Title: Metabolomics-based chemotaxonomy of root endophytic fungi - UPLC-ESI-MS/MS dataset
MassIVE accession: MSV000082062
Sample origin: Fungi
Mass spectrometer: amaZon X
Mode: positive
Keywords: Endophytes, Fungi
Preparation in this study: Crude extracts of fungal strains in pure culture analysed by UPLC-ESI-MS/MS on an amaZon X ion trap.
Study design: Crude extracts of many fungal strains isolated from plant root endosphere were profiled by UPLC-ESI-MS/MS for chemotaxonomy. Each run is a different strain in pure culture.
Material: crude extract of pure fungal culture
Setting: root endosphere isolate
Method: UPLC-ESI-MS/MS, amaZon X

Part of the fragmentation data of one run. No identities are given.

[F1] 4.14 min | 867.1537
394.113=8; 412.108=26; 412.276=8; 413.066=19; 414.175=15;
415.177=8; 704.366=5; 704.866=4; 720.394=94; 720.695=11;
721.375=96; 722.414=77; 723.374=14; 847.961=5; 850.452=100;
850.626=27; 851.543=66

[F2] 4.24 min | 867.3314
396.181=6; 704.353=10; 705.293=4; 720.392=5; 721.278=7;
722.380=14; 723.437=9; 850.478=100; 850.615=9; 851.479=53;
851.613=8; 865.387=4

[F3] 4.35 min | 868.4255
720.383=9; 721.299=5; 722.442=7; 850.479=11; 851.534=6;
866.512=100

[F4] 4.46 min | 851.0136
396.162=33; 397.107=9; 397.365=6; 704.404=100; 704.669=4;
705.403=78; 706.341=22; 706.551=5

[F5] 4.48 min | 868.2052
396.107=7; 412.105=7; 414.113=31; 414.363=6; 415.139=10;
720.360=5; 721.487=5; 722.386=100; 722.563=12; 723.437=56;
724.373=10; 850.440=27; 850.617=9; 851.475=25; 866.489=96;
866.680=9

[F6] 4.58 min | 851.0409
386.771=16; 395.929=22; 396.141=22; 447.960=19; 546.749=21;
572.173=12; 590.805=16; 599.652=16; 613.115=12; 687.617=14;
690.217=18; 704.303=100; 705.290=53; 706.338=83; 707.478=41;
735.241=11; 762.996=20; 803.272=15; 805.585=16; 831.359=37;
832.209=16; 833.418=11

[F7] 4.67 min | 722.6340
398.083=5; 414.119=23; 415.151=18; 576.248=100; 576.476=8;
577.260=44; 577.474=5; 578.324=21; 705.266=8

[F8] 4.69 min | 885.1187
340.080=11; 378.052=16; 382.100=13; 384.083=12; 396.110=24;
414.084=46; 414.271=10; 704.366=30; 705.323=15; 722.364=20;
722.686=12; 723.342=23; 738.376=69; 739.468=33; 740.472=18;
853.617=14; 866.449=100; 866.761=23; 867.449=83; 869.216=22;
869.496=59; 883.603=16

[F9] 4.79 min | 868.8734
378.128=11; 396.109=8; 398.180=6; 414.141=27; 415.164=11;
416.099=4; 722.398=78; 722.572=9; 723.391=39; 723.589=6;
724.446=36; 725.446=9; 850.520=100; 850.722=15; 851.456=48;
852.443=15; 866.398=13; 866.591=5

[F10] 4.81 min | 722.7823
260.022=5; 291.022=10; 378.127=12; 396.023=9; 398.166=15;
414.211=8; 414.997=8; 474.554=4; 576.280=58; 578.289=24;
610.773=6; 643.147=10; 657.115=5; 675.866=5; 685.229=10;
703.265=8; 704.388=100; 705.309=51; 706.476=8

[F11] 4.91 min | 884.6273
396.132=5; 414.106=11; 429.124=8; 643.398=10; 740.314=10;
851.487=7; 852.367=5; 853.581=6; 865.397=7; 866.424=100;
866.679=11; 867.439=47; 867.715=6; 868.485=19; 882.588=14

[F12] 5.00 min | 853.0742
398.181=28; 399.217=13; 706.451=100; 707.397=74; 708.427=15;
709.417=4

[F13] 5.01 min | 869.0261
349.990=5; 380.108=10; 381.116=5; 398.148=92; 399.112=34;
400.108=4; 560.242=6; 561.211=7; 689.521=7; 705.334=4;
706.447=90; 706.646=10; 707.412=77; 707.612=8; 708.323=18;
708.488=14; 722.398=100; 723.385=59; 724.292=10; 850.616=4

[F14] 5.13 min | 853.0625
398.128=34; 399.178=15; 706.457=100; 706.654=6; 707.416=68;
708.427=20

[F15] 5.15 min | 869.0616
380.113=7; 398.126=34; 399.185=23; 706.430=90; 707.405=55;
707.645=5; 708.444=20; 722.421=100; 723.394=65; 723.571=9;
724.433=21; 725.425=7

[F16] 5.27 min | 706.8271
380.253=11; 398.165=29; 399.148=10; 560.267=100; 561.257=42;
562.267=10

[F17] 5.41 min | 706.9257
291.741=8; 366.116=13; 380.190=16; 388.867=6; 397.053=5;
398.173=61; 399.170=20; 526.771=5; 546.053=6; 554.835=5;
560.268=100; 561.470=42; 562.183=12; 562.410=4; 620.271=4;
645.397=6; 688.147=10; 688.403=13; 689.327=4; 691.584=7;
705.361=7

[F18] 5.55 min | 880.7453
398.107=11; 437.523=12; 578.116=8; 586.222=10; 604.648=10;
612.898=9; 646.179=17; 734.339=100; 734.540=31; 735.482=64;
736.279=25; 788.491=12; 796.301=26; 823.459=14; 825.303=15;
834.714=10; 835.497=9; 839.744=8; 845.241=29; 862.278=32;
862.433=19; 863.449=26

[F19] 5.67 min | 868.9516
398.154=44; 399.014=21; 539.053=27; 595.022=17; 674.148=19;
706.526=39; 707.512=34; 722.549=63; 723.428=54; 724.382=45;
724.659=15; 793.209=17; 807.267=24; 822.397=22; 831.343=31;
836.435=68; 837.463=22; 839.116=27; 839.410=28; 850.447=100;
851.438=53; 851.703=42

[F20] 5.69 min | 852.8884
381.111=9; 398.175=43; 399.172=18; 678.249=9; 706.427=100;
707.455=63; 708.416=22; 709.271=5; 709.575=8

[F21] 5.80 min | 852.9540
398.148=14; 399.132=10; 706.412=100; 707.407=64; 708.363=16

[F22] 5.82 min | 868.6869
434.938=26; 585.951=25; 621.272=30; 625.991=33; 668.085=24;
681.116=26; 706.335=88; 706.656=31; 707.480=30; 722.402=100;
723.392=88; 735.366=24; 736.209=24; 780.336=41; 806.366=35;
808.646=30; 849.116=35; 850.363=49; 850.565=57; 851.343=58;
851.544=69; 852.347=55

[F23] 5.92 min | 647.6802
506.071=5; 557.196=25; 558.286=11; 575.293=8; 585.234=15;
586.284=7; 601.299=13; 602.344=7; 603.240=100; 603.481=5;
604.249=32; 605.189=8; 611.284=8; 612.357=5; 619.318=21;
620.378=5; 629.261=89; 630.242=22; 631.259=7

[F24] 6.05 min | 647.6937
415.115=5; 472.058=4; 501.126=8; 516.118=6; 534.201=9;
557.216=21; 558.187=10; 585.256=20; 586.225=5; 601.263=14;
602.278=8; 603.270=100; 604.226=49; 611.275=15; 612.277=5;
619.326=16; 620.301=15; 629.246=72; 630.215=35

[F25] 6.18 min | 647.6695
500.089=8; 557.212=20; 558.314=8; 575.245=5; 585.218=15;
601.290=17; 602.307=4; 603.227=100; 604.265=27; 605.236=10;
611.221=11; 619.325=13; 629.257=67; 630.272=15; 631.262=8

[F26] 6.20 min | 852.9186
396.022=9; 397.999=13; 398.318=11; 398.990=7; 399.176=7;
409.741=8; 410.056=10; 541.147=12; 560.335=11; 587.959=8;
644.053=9; 653.211=8; 706.397=100; 707.351=81; 708.302=15;
709.429=11; 764.241=8; 766.147=7; 788.187=10; 806.054=7;
835.352=9; 836.805=7

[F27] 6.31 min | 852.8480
385.053=8; 398.188=15; 447.835=7; 449.991=7; 476.909=11;
507.147=7; 507.912=16; 508.929=7; 524.053=8; 526.839=8;
530.116=9; 532.147=8; 580.084=7; 585.803=8; 593.897=6;
681.179=10; 706.395=100; 707.337=75; 708.377=7; 720.214=10;
810.210=9; 835.286=23

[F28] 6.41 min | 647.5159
347.053=16; 384.866=21; 392.834=30; 408.116=21; 437.116=23;
517.241=20; 549.804=30; 557.208=46; 558.263=17; 582.334=26;
585.239=15; 586.241=24; 587.022=18; 601.241=24; 602.086=28;
603.194=78; 604.279=30; 619.303=24; 628.219=24; 629.363=100;
630.168=22; 631.209=43

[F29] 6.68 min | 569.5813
353.010=17; 354.033=4; 509.151=100; 510.132=31; 511.148=8

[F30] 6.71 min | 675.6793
512.144=6; 528.274=7; 534.168=7; 535.244=7; 562.254=4;
585.242=28; 586.255=7; 587.307=5; 590.116=5; 603.252=7;
613.305=15; 629.355=13; 631.241=100; 632.275=26; 633.256=15;
639.260=13; 647.364=10; 648.321=6; 657.379=72; 658.318=27;
659.362=7

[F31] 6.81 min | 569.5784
232.990=10; 352.928=16; 356.147=10; 454.897=10; 509.157=100;
509.897=10; 510.211=29; 511.151=24

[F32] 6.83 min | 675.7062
414.943=5; 457.116=5; 528.304=8; 529.314=6; 545.130=5;
585.263=25; 603.214=7; 604.299=6; 613.212=13; 614.247=6;
629.330=20; 631.248=100; 631.396=11; 632.253=41; 633.320=6;
639.282=15; 640.368=5; 647.353=13; 648.315=13; 657.326=87;
658.350=26; 659.275=8

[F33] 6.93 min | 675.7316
528.152=8; 585.219=24; 586.351=7; 603.250=6; 613.287=22;
614.252=11; 629.337=17; 630.334=6; 631.311=100; 632.220=37;
639.297=12; 640.361=7; 647.342=23; 648.332=7; 657.304=71;
658.334=33; 659.284=6

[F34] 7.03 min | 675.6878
334.866=11; 500.155=23; 531.153=15; 556.084=10; 569.303=13;
574.241=9; 585.357=18; 587.231=24; 603.402=24; 613.213=18;
616.053=9; 629.143=10; 631.359=100; 632.283=26; 633.334=9;
639.120=10; 649.245=12; 655.613=11; 657.311=70; 658.308=48;
659.435=14; 660.312=9

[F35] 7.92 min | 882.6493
393.830=15; 419.879=20; 436.961=56; 437.863=30; 467.111=45;
467.852=52; 468.928=90; 469.894=38; 470.887=14; 527.952=38;
541.025=15; 553.960=38; 586.076=21; 587.033=18; 602.997=12;
604.025=30; 614.052=36; 660.090=21; 676.141=12; 748.134=100;
749.093=36; 823.157=13

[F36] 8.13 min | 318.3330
235.116=15; 254.053=12; 265.177=10; 270.271=5; 282.115=91;
283.133=13; 300.119=100; 301.008=5

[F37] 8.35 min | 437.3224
258.896=27; 264.018=6; 267.897=54; 273.141=7; 282.960=21;
290.928=13; 302.931=100; 303.958=15; 304.985=8; 309.929=48;
352.017=7; 360.987=4; 401.053=45; 418.992=75; 420.053=36

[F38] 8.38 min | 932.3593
474.023=13; 475.011=14; 476.028=16; 477.019=13; 491.081=7;
492.046=57; 493.016=100; 494.001=28; 494.957=8

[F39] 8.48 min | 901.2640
443.092=5; 445.086=5; 461.107=100; 462.084=22; 463.078=46;
464.105=8

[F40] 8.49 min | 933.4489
474.025=9; 475.027=22; 476.036=40; 477.014=25; 478.041=6;
491.054=6; 492.058=46; 493.029=100; 494.025=38; 495.003=13;
913.807=5; 914.113=12

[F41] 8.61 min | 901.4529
443.129=4; 445.038=5; 461.080=100; 462.070=36; 463.094=41;
464.019=9; 821.485=6

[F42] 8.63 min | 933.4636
460.945=4; 474.018=15; 474.943=13; 475.994=49; 476.984=31;
491.057=5; 492.000=47; 492.992=100; 493.953=32; 494.073=7;
495.059=23; 496.064=10; 761.175=6; 852.129=5; 913.962=6;
914.228=9; 915.077=5; 916.407=5

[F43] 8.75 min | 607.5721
196.958=37; 228.969=26; 246.964=28; 264.959=39; 271.100=19;
282.957=16; 289.065=60; 300.945=100; 455.116=14; 459.151=12;
467.131=54; 468.087=16; 485.091=48; 503.118=26; 535.191=39;
536.182=18; 553.161=44; 554.186=25; 559.178=12; 571.242=53;
589.218=76; 590.140=10

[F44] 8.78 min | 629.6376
303.907=8; 304.935=18; 321.962=9; 322.937=12; 525.154=25;
526.188=6; 593.198=20; 594.165=6; 611.253=100; 612.257=37;
613.262=8

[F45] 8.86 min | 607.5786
246.930=52; 264.915=97; 265.970=30; 288.961=42; 290.093=30;
293.002=27; 300.908=100; 312.954=37; 358.022=29; 378.867=37;
467.014=56; 467.196=40; 485.140=30; 503.122=27; 535.314=31;
553.200=54; 559.271=30; 571.223=46; 572.158=30; 580.367=41;
589.250=65; 604.928=29

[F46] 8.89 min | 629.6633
236.773=8; 268.928=10; 287.053=7; 304.952=15; 317.985=18;
332.147=7; 359.928=9; 529.115=7; 543.990=13; 582.022=11;
586.522=17; 593.212=16; 593.473=6; 594.087=36; 594.267=23;
600.372=16; 610.334=14; 611.238=100; 611.379=28; 612.284=38;
613.333=25; 614.179=11

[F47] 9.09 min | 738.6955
214.085=10; 315.959=11; 381.053=14; 436.928=15; 442.991=21;
595.269=9; 653.383=13; 654.153=19; 656.235=28; 664.473=10;
674.299=100; 675.249=35; 675.479=21; 676.222=18; 690.388=40;
691.159=12; 691.359=41; 695.364=9; 707.273=9; 719.472=11;
720.765=10; 722.255=10

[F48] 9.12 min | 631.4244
214.022=15; 231.992=11; 261.020=10; 270.240=9; 275.152=30;
283.834=9; 318.134=100; 372.138=15; 400.046=15; 436.043=12;
453.115=10; 485.246=10; 487.243=13; 502.984=14; 503.138=10;
540.151=10; 586.304=12; 611.899=11; 612.187=13; 613.239=37;
614.314=60; 615.418=16

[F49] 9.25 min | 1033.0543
430.898=16; 443.880=40; 525.076=51; 526.095=41; 527.075=99;
528.073=24; 542.031=39; 543.045=56; 544.091=62; 545.058=31;
915.378=35; 916.453=30; 928.480=46; 929.412=31; 933.494=23;
978.550=18; 996.505=93; 997.554=59; 998.473=16; 1014.455=100;
1015.521=60; 1016.482=21

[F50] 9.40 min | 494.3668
284.084=6; 285.874=29; 295.927=4; 317.896=7; 421.959=7;
436.959=14; 437.959=7; 450.115=12; 474.116=5; 476.058=100;
477.123=10; 478.198=30

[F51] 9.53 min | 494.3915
252.991=10; 405.115=13; 452.991=18; 475.985=100; 476.172=19;
477.153=55; 478.086=15

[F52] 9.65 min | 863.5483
285.068=7; 393.039=7; 415.092=7; 421.145=11; 423.125=7;
433.134=19; 439.102=16; 451.087=100; 452.094=19; 469.115=81;
470.158=15; 511.167=22; 549.139=11; 687.375=7; 688.519=7;
705.451=50; 706.481=20; 723.429=8; 803.430=28; 804.445=7;
805.299=9; 845.385=15

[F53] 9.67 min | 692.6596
218.803=10; 232.952=9; 335.991=12; 337.939=35; 349.984=44;
351.001=11; 351.985=17; 368.029=31; 413.790=11; 465.149=50;
477.076=25; 483.928=10; 545.928=9; 565.208=100; 566.246=24;
567.198=22; 577.283=10; 579.223=16; 592.258=27; 593.283=15;
608.303=10; 676.479=12

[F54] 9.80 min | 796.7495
368.057=19; 495.112=6; 551.224=15; 569.213=15; 570.122=8;
595.244=15; 696.367=100; 697.390=44; 698.375=6; 724.378=31;
725.381=14

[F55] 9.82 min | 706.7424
231.983=7; 234.001=5; 336.008=5; 350.011=31; 351.037=7;
352.015=21; 352.993=5; 365.943=4; 368.108=11; 477.093=5;
479.096=25; 480.069=8; 495.166=5; 563.231=7; 577.246=28;
578.244=7; 579.227=54; 580.223=14; 581.216=69; 593.236=5;
595.238=100; 606.234=18

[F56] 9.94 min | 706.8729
335.857=4; 350.011=28; 350.997=7; 351.937=10; 365.959=4;
368.014=14; 433.024=6; 477.126=6; 479.050=27; 495.126=9;
577.206=28; 578.222=12; 579.204=62; 580.216=20; 581.226=100;
593.182=5; 595.217=35; 606.312=23; 607.235=8; 608.179=7;
661.344=6; 688.346=7

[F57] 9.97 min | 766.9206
228.044=14; 457.016=16; 458.080=6; 666.335=60; 667.365=32;
683.451=9; 684.329=100; 685.360=38; 686.291=10; 705.115=4;
749.396=40; 750.406=13

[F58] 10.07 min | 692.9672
196.033=4; 525.121=6; 565.196=5; 579.227=5; 612.266=100;
613.196=6; 634.288=53; 635.254=17; 674.306=83; 675.296=36;
676.323=7

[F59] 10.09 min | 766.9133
228.046=5; 457.049=6; 666.341=65; 667.320=29; 668.367=10;
684.341=100; 685.029=5; 685.322=21; 686.370=6; 749.432=7

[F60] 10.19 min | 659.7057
213.959=9; 232.010=29; 282.988=12; 301.045=8; 303.126=45;
304.111=9; 341.115=8; 359.123=25; 377.057=24; 400.117=7;
410.129=6; 428.143=27; 429.036=6; 495.168=15; 513.249=26;
514.252=5; 515.237=5; 624.291=8; 641.348=45; 642.309=100;
643.323=46; 644.379=5

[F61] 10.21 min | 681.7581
277.011=6; 348.925=6; 360.011=11; 404.997=14; 424.167=8;
467.248=8; 491.304=7; 534.274=19; 535.247=58; 536.313=29;
537.225=18; 553.272=72; 554.259=31; 555.257=27; 566.284=7;
594.284=8; 636.359=95; 637.351=34; 638.332=36; 664.342=100;
665.304=33; 666.318=28

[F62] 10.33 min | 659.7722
218.028=9; 232.034=17; 263.984=10; 303.063=12; 335.996=88;
350.007=24; 377.006=58; 449.057=68; 463.114=16; 477.071=97;
493.106=9; 535.110=10; 544.217=24; 549.210=74; 590.211=30;
634.225=13; 639.927=12; 640.267=16; 641.307=100; 642.301=59;
643.345=24; 644.350=10

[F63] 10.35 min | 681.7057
210.051=9; 344.039=32; 344.940=12; 466.933=5; 471.128=100;
472.149=13; 534.265=5; 535.159=13; 553.175=11; 554.230=12;
555.202=8; 556.272=6; 567.079=6; 596.147=9; 606.229=7;
617.362=4; 636.444=15; 638.291=14; 662.376=5; 663.255=5;
664.316=21; 665.181=5
